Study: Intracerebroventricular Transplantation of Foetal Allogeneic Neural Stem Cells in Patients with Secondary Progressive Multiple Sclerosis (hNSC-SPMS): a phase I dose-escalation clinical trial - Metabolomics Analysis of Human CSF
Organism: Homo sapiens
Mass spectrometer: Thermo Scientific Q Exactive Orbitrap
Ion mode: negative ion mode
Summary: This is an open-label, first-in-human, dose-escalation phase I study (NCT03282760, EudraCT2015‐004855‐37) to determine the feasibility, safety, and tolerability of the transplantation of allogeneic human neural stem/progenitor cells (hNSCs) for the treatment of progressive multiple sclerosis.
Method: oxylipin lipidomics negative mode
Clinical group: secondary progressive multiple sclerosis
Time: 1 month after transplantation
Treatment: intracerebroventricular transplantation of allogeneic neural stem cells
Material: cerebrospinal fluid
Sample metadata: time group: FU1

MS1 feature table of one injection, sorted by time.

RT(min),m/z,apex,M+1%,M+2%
2.16,199.0218,1.9e4,-,-
2.17,227.0923,1.3e5,-,-
2.17,183.1020,5.1e4,-,-
2.17,278.9945,4.4e4,-,-
2.17,144.0445,4.2e4,-,-
2.17,289.9060,3.9e4,-,-
2.17,311.9604,3.4e4,-,-
2.17,279.0308,3.4e4,-,-
2.17,139.1117,3.2e4,-,-
2.17,447.0827,2.5e4,-,-
2.18,307.9843,1.1e5,-,-
2.18,445.1721,5.4e4,-,-
2.18,199.0971,5.4e4,-,-
2.18,721.4238,3.0e4,-,-
2.18,541.2659,1.4e5,27,-
2.18,355.9874,7.2e4,24,-
2.18,359.9461,5.4e4,-,-
2.18,349.9173,2.7e4,-,-
2.19,257.1033,4.7e4,-,-
2.19,765.4499,2.5e4,-,-
2.19,184.0972,2.3e4,-,-
2.20,315.1452,2.4e4,-,-
2.20,287.1508,2.3e4,-,-
2.20,422.0709,3.5e4,-,-
2.20,168.9885,2.5e4,-,-
2.21,407.2078,3.2e4,-,-
2.21,185.0997,2.7e4,-,-
2.21,283.1190,2.5e4,-,-
2.22,224.0122,5.0e4,-,-
2.22,348.0336,2.9e4,-,-
2.22,181.0863,2.3e4,-,-
2.22,327.9754,2.0e4,-,-
2.23,138.0186,6.4e4,-,-
2.23,213.1129,5.4e4,-,-
2.23,171.9461,2.3e4,-,-
2.24,207.9308,4.2e4,-,-
2.24,214.1445,1.6e5,16,-
2.24,118.9256,7.1e4,-,-
2.24,239.0906,3.1e4,-,-
2.24,216.9663,2.0e4,-,-
2.25,539.2501,1.8e5,29,-
2.25,121.0283,1.1e5,-,-
2.25,135.0441,6.9e4,-,-
2.25,551.1482,4.7e4,-,-
2.25,495.2240,3.7e4,-,-
2.25,299.1502,3.3e4,-,-
2.25,155.0704,3.1e4,-,-
2.25,647.3866,2.7e4,-,-
2.25,335.9609,2.6e4,-,-
2.25,745.1393,2.2e4,-,-
2.25,170.8324,2.2e4,-,-
2.25,290.9406,2.0e4,-,-
2.25,277.0157,2.2e5,-,-
2.25,171.1018,2.1e5,10,-
2.25,242.0377,1.9e5,-,-
2.25,535.9968,1.8e5,50,26
2.25,339.9560,1.7e5,17,-
2.25,226.0065,1.6e5,-,-
2.25,287.0447,1.5e5,-,-
2.25,243.0357,1.5e5,-,-
2.25,227.0042,1.3e5,-,-
2.25,343.9619,9.3e4,-,-
2.25,279.0127,9.3e4,-,-
2.25,296.9588,8.0e4,-,-
2.25,291.0161,7.7e4,-,-
2.25,311.0029,7.5e4,-,-
2.25,340.9647,6.4e4,-,-
2.25,309.0141,5.4e4,-,-
2.25,459.9990,4.8e4,-,-
2.25,365.9038,4.5e4,-,-
2.25,285.0035,4.1e4,-,-
2.25,331.0091,3.6e4,-,-
2.25,691.4130,3.5e4,-,-
2.25,331.0710,3.5e4,-,-
2.25,324.9917,3.3e4,-,-
2.25,297.9565,3.1e4,-,-
2.25,278.0145,2.9e4,-,-
2.25,330.9264,2.9e4,-,-
2.25,185.0422,2.6e4,-,-
2.25,342.9644,2.6e4,-,-
2.25,141.0547,2.4e4,-,-
2.25,374.0452,2.3e4,-,-
2.25,364.9466,2.2e4,-,-
2.25,104.9525,2.1e4,-,-
2.25,411.9496,2.1e4,-,-
2.25,294.9584,2.0e4,-,-
2.26,187.0969,2.6e5,10,-
2.26,329.9273,1.9e5,-,-
2.26,485.9778,7.5e4,24,-
2.26,331.9243,7.0e4,-,-
2.26,222.6798,6.7e4,-,-
2.26,223.3747,5.7e4,-,-
2.26,209.0789,4.9e4,-,-
2.26,298.9543,4.0e4,-,-
2.26,153.0911,4.0e4,-,-
2.26,507.9593,3.9e4,-,-
2.26,145.9298,3.1e4,-,-
2.26,283.0866,2.9e4,-,-
2.26,333.9332,2.9e4,-,-
2.26,323.9618,2.9e4,-,-
